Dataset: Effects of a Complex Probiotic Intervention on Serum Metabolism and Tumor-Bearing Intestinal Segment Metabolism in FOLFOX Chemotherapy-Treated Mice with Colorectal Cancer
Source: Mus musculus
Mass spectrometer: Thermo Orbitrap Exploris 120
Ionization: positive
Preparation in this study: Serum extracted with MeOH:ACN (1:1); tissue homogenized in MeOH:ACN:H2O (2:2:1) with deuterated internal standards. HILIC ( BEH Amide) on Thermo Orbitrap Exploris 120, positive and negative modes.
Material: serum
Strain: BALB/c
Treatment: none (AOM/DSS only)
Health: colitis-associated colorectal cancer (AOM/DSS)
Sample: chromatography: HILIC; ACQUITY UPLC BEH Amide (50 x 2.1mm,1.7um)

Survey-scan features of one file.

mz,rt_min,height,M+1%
413.998,2.93,3.6e6,10
137.071,2.93,3.5e6,8
407.076,2.94,4.8e6,15
391.102,2.94,4.8e6,14
148.097,2.94,3.4e6,7
104.071,2.95,1.5e7,4
118.086,2.98,6.4e7,0
72.081,2.98,2.7e7,5
119.090,2.98,3.7e6,7
229.155,2.99,1.5e7,12
204.123,3.02,7.8e7,10
136.940,3.02,5.4e7,2
193.998,3.02,4.4e6,5
242.079,3.03,7.1e7,10
176.875,3.03,4.7e7,1
234.917,3.03,2.9e7,4
332.894,3.03,2.6e7,6
445.194,3.03,1.9e7,20
340.056,3.03,1.8e7,13
94.930,3.03,1.3e7,-
183.005,3.03,1.1e7,6
438.033,3.03,9.0e6,-
543.171,3.03,8.3e6,22
528.848,3.03,6.3e6,11
536.010,3.03,6.2e6,-
430.871,3.03,4.9e6,10
290.883,3.03,4.3e6,4
470.806,3.03,3.9e6,7
372.829,3.03,3.5e6,4
191.982,3.04,1.5e7,5
387.936,3.04,5.2e6,10
395.098,3.04,4.5e6,17
116.071,3.08,2.3e7,6
120.102,3.12,7.0e6,6
198.087,3.14,4.0e6,-
248.149,3.17,9.2e6,11
76.076,3.22,7.2e7,0
151.144,3.22,5.9e7,6
160.200,3.24,4.0e7,6
84.126,3.24,5.1e6,-
159.194,3.24,5.1e6,-
169.257,3.25,1.1e7,6
148.043,3.26,4.2e6,-
234.918,3.28,6.2e6,-
176.128,3.28,4.7e6,-
128.953,3.29,5.5e7,-
398.924,3.29,1.3e7,-
250.949,3.29,9.9e6,-
316.920,3.29,8.4e6,-
750.896,3.29,5.6e6,-
603.931,3.29,5.2e6,-
521.928,3.29,4.9e6,-
586.891,3.29,4.2e6,-
602.922,3.29,3.5e6,-
104.992,3.30,2.2e8,2
84.557,3.30,3.9e6,-
785.479,3.31,6.8e6,12
93.669,3.31,4.8e6,-
949.485,3.31,4.4e6,16
961.466,3.31,3.2e6,-
433.004,3.32,3.7e8,12
515.007,3.32,3.4e8,13
186.995,3.32,2.3e8,-
679.013,3.32,2.2e8,18
761.016,3.32,1.8e8,20
843.019,3.32,1.4e8,22
772.996,3.32,2.8e7,14
813.998,3.32,2.5e7,18
802.017,3.32,2.4e7,16
720.015,3.32,2.4e7,16
884.020,3.32,2.0e7,19
568.491,3.32,1.6e7,8
978.005,3.32,1.3e7,59
609.492,3.32,1.3e7,9
966.024,3.32,1.3e7,58
773.498,3.32,1.2e7,10
1019.006,3.32,1.2e7,24
75.446,3.32,1.2e7,-
802.519,3.32,1.1e7,13
884.522,3.32,8.8e6,11
1060.008,3.32,8.6e6,28
720.516,3.32,8.6e6,43
925.524,3.32,8.0e6,-
1071.988,3.32,7.1e6,21
703.476,3.32,6.5e6,-
1019.508,3.32,5.8e6,-
1130.031,3.32,5.3e6,30
1007.529,3.32,5.0e6,-
1060.510,3.32,4.9e6,19
1072.490,3.32,3.8e6,15
1089.532,3.32,3.7e6,-
102.781,3.32,3.7e6,-
638.514,3.32,3.7e6,-
268.998,3.33,6.4e8,7
597.010,3.33,2.7e8,16
351.001,3.33,1.8e8,9
925.022,3.33,8.8e7,23
702.974,3.33,7.8e7,18
784.977,3.33,7.4e7,17
1007.026,3.33,5.9e7,25
866.980,3.33,5.6e7,21
567.989,3.33,5.3e7,10
526.988,3.33,4.6e7,8
948.984,3.33,4.3e7,20
608.991,3.33,4.2e7,9
649.992,3.33,3.9e7,11
690.994,3.33,3.7e7,15
731.995,3.33,3.3e7,14
1089.029,3.33,2.9e7,29
855.000,3.33,2.3e7,21
896.001,3.33,2.0e7,17
743.976,3.33,1.9e7,15
937.003,3.33,1.8e7,20
1030.987,3.33,1.4e7,25
691.495,3.33,1.3e7,42
907.982,3.33,1.2e7,20
732.497,3.33,1.2e7,12
650.494,3.33,1.2e7,11
855.501,3.33,1.2e7,8
843.520,3.33,1.1e7,12
1171.033,3.33,1.1e7,36
638.012,3.33,1.1e7,11
527.489,3.33,1.1e7,35
896.503,3.33,1.0e7,14
814.500,3.33,9.7e6,13
761.518,3.33,9.4e6,-
84.558,3.33,9.2e6,-
1048.029,3.33,8.9e6,74
989.985,3.33,8.7e6,22
1112.990,3.33,8.4e6,28
937.504,3.33,8.0e6,16
679.515,3.33,6.9e6,-
908.484,3.33,6.7e6,-
1101.010,3.33,6.6e6,77
867.482,3.33,5.9e6,14
104.995,3.33,5.5e6,-
1142.012,3.33,5.3e6,38
485.988,3.33,4.6e6,29
990.487,3.33,4.5e6,22
1031.488,3.33,4.2e6,89
78.109,3.33,3.9e6,-
1153.992,3.33,3.7e6,39
1130.532,3.33,3.6e6,-
87.220,3.33,3.4e6,-
538.968,3.34,8.8e7,12
620.971,3.34,8.3e7,14
579.970,3.34,1.9e7,10
661.973,3.34,1.9e7,10
825.979,3.34,1.6e7,16
744.478,3.34,7.4e6,10
826.481,3.34,6.5e6,12
472.997,3.34,6.2e6,14
621.473,3.34,5.7e6,-
1001.966,3.34,5.5e6,-
662.475,3.34,5.3e6,-
1194.994,3.34,4.1e6,-
1083.969,3.34,3.4e6,68
456.965,3.35,6.3e7,10
374.962,3.35,4.8e7,8
497.967,3.35,1.3e7,-
714.955,3.35,1.1e7,12
187.998,3.35,1.1e7,19
796.958,3.35,9.4e6,16
837.959,3.35,8.6e6,16
878.961,3.35,7.4e6,58
960.964,3.35,6.7e6,23
919.963,3.35,6.4e6,25
580.471,3.35,5.6e6,-
539.470,3.35,5.4e6,-
1054.948,3.35,5.2e6,24
797.460,3.35,4.4e6,-
390.994,3.35,4.2e6,-
1042.967,3.35,4.2e6,-
838.461,3.35,3.9e6,-
1013.946,3.35,3.8e6,-
756.458,3.35,3.8e6,-
950.963,3.35,3.5e6,30
674.455,3.35,3.2e6,-
292.959,3.36,6.7e7,6
226.988,3.36,3.8e7,4
726.936,3.36,2.2e7,14
644.933,3.36,2.1e7,12
808.939,3.36,2.0e7,17
890.941,3.36,1.3e7,19
755.957,3.36,1.2e7,11
673.954,3.36,1.1e7,10
591.951,3.36,1.1e7,7
550.949,3.36,1.1e7,6
509.948,3.36,1.0e7,-
632.952,3.36,9.7e6,-
578.961,3.36,9.0e6,-
767.937,3.36,7.5e6,12
972.945,3.36,7.5e6,20
685.934,3.36,7.3e6,-
849.940,3.36,6.4e6,-
660.964,3.36,4.8e6,-
931.943,3.36,4.7e6,-
622.950,3.36,4.5e6,18
715.457,3.36,4.2e6,-
943.924,3.36,4.0e6,-
902.922,3.36,3.7e6,-
786.955,3.36,3.5e6,21
704.950,3.36,3.4e6,24
562.930,3.37,1.9e7,10
480.927,3.37,1.8e7,8
496.958,3.37,1.3e7,-
414.955,3.37,1.1e7,8
832.900,3.37,6.8e6,19
750.897,3.37,6.0e6,17
603.931,3.37,5.8e6,-
521.928,3.37,5.5e6,10
738.916,3.37,5.0e6,-
656.913,3.37,4.9e6,-
697.915,3.37,4.5e6,-
779.918,3.37,4.4e6,-
820.919,3.37,4.4e6,-
615.912,3.37,4.2e6,-
914.903,3.37,4.0e6,-
861.921,3.37,3.9e6,-
728.913,3.37,3.5e6,20
468.946,3.37,3.3e6,-
996.907,3.37,3.2e6,-
128.953,3.39,6.6e7,1
398.924,3.39,1.4e7,7
298.025,3.39,1.3e7,8
332.952,3.39,1.2e7,-
250.949,3.39,1.2e7,-
668.894,3.39,5.2e6,11
586.891,3.39,4.5e6,-
462.031,3.39,4.3e6,-
520.919,3.39,4.3e6,-
602.922,3.39,4.1e6,-
544.034,3.39,4.0e6,-
533.909,3.39,3.2e6,-
403.989,3.39,3.2e6,-
134.019,3.40,1.3e7,-
316.921,3.40,1.1e7,5
321.986,3.40,4.5e6,-
438.916,3.40,4.3e6,-
504.888,3.40,3.7e6,-
154.059,3.41,2.8e7,-
176.041,3.41,2.3e7,-
136.048,3.41,1.2e7,-
258.044,3.41,3.5e6,-
340.046,3.41,3.2e6,-
132.077,3.42,1.0e8,5
234.918,3.43,9.2e6,2
356.913,3.43,4.6e6,-
168.946,3.43,4.5e6,-
422.885,3.43,4.2e6,6
274.910,3.44,1.1e7,3
340.882,3.44,6.7e6,4
380.874,3.44,3.7e6,4
446.846,3.44,3.5e6,-
162.112,3.45,2.9e8,8
184.094,3.45,1.1e7,7
146.092,3.51,1.2e7,5
148.043,3.60,4.5e7,6
241.095,3.60,9.7e6,7
229.155,3.60,8.2e6,12
263.077,3.60,4.4e6,7
217.130,3.61,3.8e6,9
110.108,3.63,1.1e7,4
283.083,3.65,3.2e6,8
146.118,3.68,4.3e7,7
267.134,3.68,8.1e6,14
175.119,3.69,3.4e6,6
169.058,3.70,6.7e6,6
84.044,3.70,3.4e6,4
147.076,3.72,5.0e7,6
130.050,3.72,2.1e7,6
304.175,3.73,1.0e7,15
448.143,3.73,4.5e6,15
104.107,3.73,4.1e6,-
160.133,3.74,1.8e8,8
280.092,3.74,1.2e8,-
258.110,3.75,1.1e9,9
537.195,3.75,2.5e8,18
794.297,3.75,7.8e7,25
515.213,3.75,5.3e7,18
553.169,3.75,1.8e7,19
104.107,3.75,1.6e7,5
537.696,3.75,6.6e6,-
184.073,3.75,5.6e6,6
362.084,3.76,1.1e7,14
762.271,3.76,8.0e6,28
780.282,3.76,4.6e6,27
262.103,3.76,3.6e6,-
284.107,3.76,3.6e6,-
226.084,3.77,6.8e7,8
296.066,3.77,2.1e7,8
505.169,3.77,2.0e7,18
523.179,3.77,1.6e7,18
281.095,3.77,1.1e7,14
221.018,3.77,3.4e6,-
248.066,3.78,1.8e7,7
264.040,3.78,5.7e6,8
248.113,3.81,4.2e6,-
176.103,3.85,1.3e7,6
290.160,3.85,8.0e6,13
159.077,3.85,4.9e6,6
198.085,3.86,9.1e6,7
170.093,3.87,4.9e6,8
175.071,3.89,1.2e7,7
148.061,3.89,6.6e6,6
262.129,3.89,5.1e6,-
154.074,3.89,3.5e6,-
175.119,3.89,3.4e6,7
276.144,3.90,6.1e6,-
242.079,3.95,7.2e7,8
264.061,3.95,7.1e6,-
306.155,3.98,3.2e6,-
241.130,4.01,4.3e6,10
261.145,4.02,7.7e6,12
205.082,4.12,3.2e6,8
276.119,4.16,9.1e6,11
258.110,4.16,5.8e6,9
147.077,4.17,1.6e7,6
130.050,4.17,6.9e6,6
170.093,4.44,3.5e6,8
184.073,4.63,4.3e6,6
156.077,4.74,2.9e7,6
203.150,4.74,9.5e6,9
133.097,4.81,1.4e7,6
116.071,4.81,8.7e6,6
115.087,4.81,3.4e6,5
191.139,4.89,3.3e6,9
175.119,4.90,3.8e7,7
147.113,4.94,1.9e7,7
130.086,4.94,4.7e6,7
189.160,4.95,6.5e6,10
246.181,4.98,8.3e6,12
161.128,5.03,3.4e6,7
